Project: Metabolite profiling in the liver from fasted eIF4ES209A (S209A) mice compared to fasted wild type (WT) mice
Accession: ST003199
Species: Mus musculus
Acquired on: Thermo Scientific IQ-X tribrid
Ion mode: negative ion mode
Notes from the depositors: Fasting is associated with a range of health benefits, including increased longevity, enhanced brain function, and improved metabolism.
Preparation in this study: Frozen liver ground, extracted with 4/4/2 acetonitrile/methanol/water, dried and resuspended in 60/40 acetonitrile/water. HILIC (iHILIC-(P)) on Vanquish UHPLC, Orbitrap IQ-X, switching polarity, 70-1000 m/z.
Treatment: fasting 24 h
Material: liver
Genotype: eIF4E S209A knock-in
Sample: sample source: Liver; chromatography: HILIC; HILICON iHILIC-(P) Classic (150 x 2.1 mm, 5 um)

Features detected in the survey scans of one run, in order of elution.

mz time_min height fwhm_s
253.217 15.32 1.2e4 247
283.264 15.35 2.4e4 248
103.040 15.37 8.0e4 8
219.175 15.40 2.9e4 250
285.134 15.40 1.2e4 237
91.030 15.45 3.1e4 13
93.019 15.45 1.8e4 8
131.035 15.56 2.8e4 250
93.019 15.56 1.9e4 6
91.030 15.58 3.5e4 8
93.034 15.61 3.0e4 250
111.020 15.64 6.3e4 24
115.003 15.64 1.4e4 8
279.233 15.66 2.5e4 248
146.025 15.66 1.2e4 250
102.020 15.69 1.8e4 250
91.030 15.74 3.3e4 13
83.014 15.74 1.5e4 252
115.004 15.74 1.5e4 6
266.089 15.77 1.4e4 247
143.915 15.79 6.5e4 237
157.050 15.85 2.0e4 247
115.004 15.85 1.3e4 9
73.029 15.87 2.2e4 250
99.045 15.87 1.1e4 248
103.040 15.90 7.7e4 49
93.019 15.98 2.0e4 50
129.019 15.98 1.5e4 250
111.020 16.00 6.5e4 45
130.051 16.03 2.1e4 250
116.025 16.05 9.8e3 252
96.009 16.11 5.0e4 28
91.030 16.13 3.5e4 25
157.087 16.16 1.1e4 247
154.087 16.21 1.1e4 248
101.024 16.26 1.1e5 135
116.035 16.26 3.0e4 209
124.040 16.32 3.9e4 250
166.022 16.32 1.6e4 237
88.004 16.32 1.5e4 248
137.035 16.32 1.5e4 247
91.030 16.37 3.1e4 9
115.004 16.37 1.4e4 31
96.009 16.39 4.9e4 9
185.112 16.50 1.4e4 250
115.003 16.52 1.4e4 8
115.040 16.55 2.9e4 250
106.041 16.55 1.1e4 122
159.066 16.60 1.1e4 245
103.040 16.63 7.6e4 36
93.019 16.66 2.0e4 45
112.999 16.66 1.2e4 250
101.061 16.71 1.7e4 250
96.009 16.79 4.9e4 55
112.985 16.81 4.5e4 252
94.030 16.84 2.3e4 250
99.009 16.86 1.4e4 223
126.031 16.86 1.0e4 67
91.024 16.89 1.4e4 27
123.056 16.89 1.2e4 248
99.926 16.97 1.6e4 240
114.934 16.97 1.2e4 226
118.041 16.97 1.1e4 248
89.043 17.00 3.2e4 250
156.943 17.02 1.8e4 210
180.958 17.02 1.2e4 209
111.020 17.05 6.6e4 52
117.929 17.05 2.5e4 234
222.915 17.05 1.0e4 209
95.025 17.13 2.5e4 250
110.036 17.13 1.1e4 250
100.040 17.15 3.4e4 250
91.030 17.15 3.0e4 16
130.087 17.18 3.7e4 33
127.051 17.18 2.4e4 252
93.019 17.23 1.9e4 6
91.024 17.23 1.5e4 52
641.090 17.28 1.4e4 248
103.004 17.28 1.0e4 247
163.061 17.34 2.1e4 248
97.041 17.34 1.8e4 248
111.020 17.36 6.5e4 6
167.057 17.36 1.2e4 243
98.967 17.39 3.0e4 217
93.019 17.39 2.2e4 8
115.003 17.39 1.3e4 6
142.051 17.41 3.0e4 250
143.108 17.44 1.1e4 250
111.020 17.47 6.9e4 34
122.025 17.47 2.6e4 250
94.993 17.49 6.8e4 144
92.022 17.49 3.4e4 250
110.025 17.49 2.4e4 248
117.019 17.52 4.5e4 248
309.170 17.54 1.6e4 243
130.087 17.57 3.7e4 35
129.056 17.57 1.9e4 248
143.071 17.57 1.2e4 245
98.025 17.60 1.3e5 248
161.045 17.65 5.3e4 250
109.041 17.67 3.5e4 174
83.025 17.67 2.5e4 107
91.030 17.67 2.4e4 19
115.076 17.67 2.1e4 250
99.020 17.67 1.8e4 243
127.015 17.67 1.3e4 247
103.040 17.70 7.0e4 9
90.971 17.70 6.5e4 240
92.025 17.70 2.2e4 248
99.009 17.70 1.5e4 24
166.054 17.73 1.6e5 245
235.170 17.73 2.4e4 250
105.019 17.73 1.1e4 253
82.030 17.75 3.8e4 252
147.030 17.75 2.4e4 242
306.171 17.75 9.8e3 248
87.009 17.78 4.3e4 248
85.029 17.78 3.7e4 250
114.020 17.78 2.1e4 247
149.045 17.78 1.2e4 245
173.045 17.78 1.2e4 245
121.029 17.81 8.5e4 247
103.040 17.81 7.3e4 6
112.040 17.81 2.0e4 250
94.001 17.81 1.6e4 247
119.035 17.81 1.6e4 250
115.004 17.81 1.4e4 25
140.965 17.81 1.2e4 212
327.181 17.81 1.0e4 240
215.056 17.81 9.8e3 236
80.965 17.86 9.3e4 250
74.991 17.88 5.1e4 250
91.040 17.91 4.2e4 250
91.030 17.91 2.4e4 11
111.009 17.91 1.5e4 248
171.102 17.91 1.0e4 248
102.056 17.94 7.6e4 250
96.009 17.94 4.8e4 36
116.035 17.94 2.9e4 39
113.036 17.94 2.1e4 250
212.075 17.96 3.7e4 250
74.994 17.96 3.1e4 239
140.072 17.96 1.4e4 236
145.050 17.96 1.1e4 250
171.066 17.96 1.0e4 245
103.040 17.99 7.4e4 9
125.035 17.99 3.2e4 163
86.025 17.99 2.5e4 248
93.019 17.99 1.9e4 8
